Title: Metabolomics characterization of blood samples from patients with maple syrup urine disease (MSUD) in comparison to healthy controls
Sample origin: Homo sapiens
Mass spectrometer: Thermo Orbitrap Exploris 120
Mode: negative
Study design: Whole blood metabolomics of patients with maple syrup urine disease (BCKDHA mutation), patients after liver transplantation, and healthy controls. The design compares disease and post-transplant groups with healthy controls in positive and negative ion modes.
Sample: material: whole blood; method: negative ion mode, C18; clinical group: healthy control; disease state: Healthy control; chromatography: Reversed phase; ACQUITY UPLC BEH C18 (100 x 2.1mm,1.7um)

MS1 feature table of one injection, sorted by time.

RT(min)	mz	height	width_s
2.78	615.5389	1.5e5	3
2.78	466.3304	1.5e5	4
2.78	592.3940	8.1e4	4
2.78	402.3082	7.9e4	2
2.78	117.0206	6.5e4	3
2.78	576.4717	6.5e4	7
2.79	871.6910	3.8e5	29
2.79	71.0670	1.7e5	1
2.79	387.2962	1.1e5	3
2.79	597.4850	9.5e4	5
2.79	885.6699	9.0e4	9
2.79	746.4965	7.7e4	6
2.79	312.8231	7.5e4	3
2.79	187.1340	7.0e4	11
2.79	824.5430	6.6e4	3
2.79	404.3085	6.1e4	4
2.79	773.5160	5.7e4	4
2.79	216.0540	5.6e4	5
2.79	565.5203	5.3e4	3
2.79	589.5178	3.1e5	3
2.79	539.5046	2.8e5	4
2.79	368.2418	1.8e5	5
2.79	460.2240	1.4e5	3
2.79	286.2723	1.4e5	4
2.79	435.3481	1.2e5	6
2.79	683.4766	1.1e5	2
2.79	203.0866	9.7e4	2
2.79	927.6138	9.5e4	5
2.79	730.6284	9.3e4	5
2.79	147.0470	7.4e4	6
2.79	417.2109	6.3e4	12
2.79	143.0212	5.6e4	6
2.80	381.2411	4.0e5	5
2.80	166.9937	3.9e5	110
2.80	629.5548	3.8e5	4
2.80	344.2850	3.1e5	5
2.80	383.1897	2.5e5	2
2.80	743.5984	2.1e5	2
2.80	70.8156	1.9e5	3
2.80	847.5833	1.9e5	11
2.80	134.0346	1.3e5	22
2.80	770.5678	1.0e5	2
2.80	115.0400	8.1e4	3
2.80	114.9493	7.6e4	5
2.80	673.4719	7.2e4	6
2.80	616.5422	6.8e4	2
2.80	109.0156	6.4e4	5
2.80	284.2635	5.4e5	4
2.80	351.2516	4.1e5	3
2.80	832.6059	2.6e5	10
2.80	403.3049	2.4e5	5
2.80	605.4061	2.0e5	4
2.80	593.5515	1.7e5	2
2.80	874.5800	1.3e5	6
2.80	678.6041	1.2e5	15
2.80	687.5784	1.0e5	3
2.80	849.6313	9.0e4	37
2.80	311.1630	8.9e4	2
2.80	211.1340	8.0e4	5
2.80	112.0153	7.8e4	16
2.80	461.2215	7.5e4	6
2.80	82.0285	6.5e4	15
2.80	171.1391	6.4e4	14
2.80	807.5851	6.4e4	9
2.80	103.0401	5.6e4	9
2.80	218.9581	5.5e4	4
2.81	848.5648	4.7e5	8
2.81	284.2569	3.4e5	4
2.81	343.2854	2.3e5	4
2.81	872.6945	2.2e5	30
2.81	459.2263	2.1e5	5
2.81	729.6259	2.1e5	2
2.81	568.4948	1.5e5	8
2.81	590.5214	1.2e5	3
2.81	820.5629	8.0e4	7
2.81	769.5588	7.4e4	5
2.81	840.5395	6.7e4	2
2.81	236.9771	6.4e4	2
2.81	705.4865	5.6e4	5
2.81	120.0316	3.8e5	7
2.81	390.2921	2.9e5	5
2.81	447.2706	1.0e5	3
2.81	407.3009	8.4e4	24
2.81	235.9791	7.5e4	3
2.81	780.5841	7.5e4	8
2.81	162.0296	7.2e4	13
2.81	771.5708	7.1e4	3
2.81	367.2737	6.2e4	3
2.82	128.0353	2.0e5	8
2.82	382.2448	9.4e4	5
2.82	142.9752	9.3e4	8
2.82	797.5166	8.3e4	5
2.82	606.4094	8.0e4	2
2.82	199.1704	7.0e4	7
2.82	417.3222	6.4e5	5
2.82	335.2959	1.7e5	5
2.82	553.3750	1.7e5	2
2.82	814.5235	1.3e5	8
2.82	641.5727	1.3e5	3
2.82	772.5116	1.2e5	6
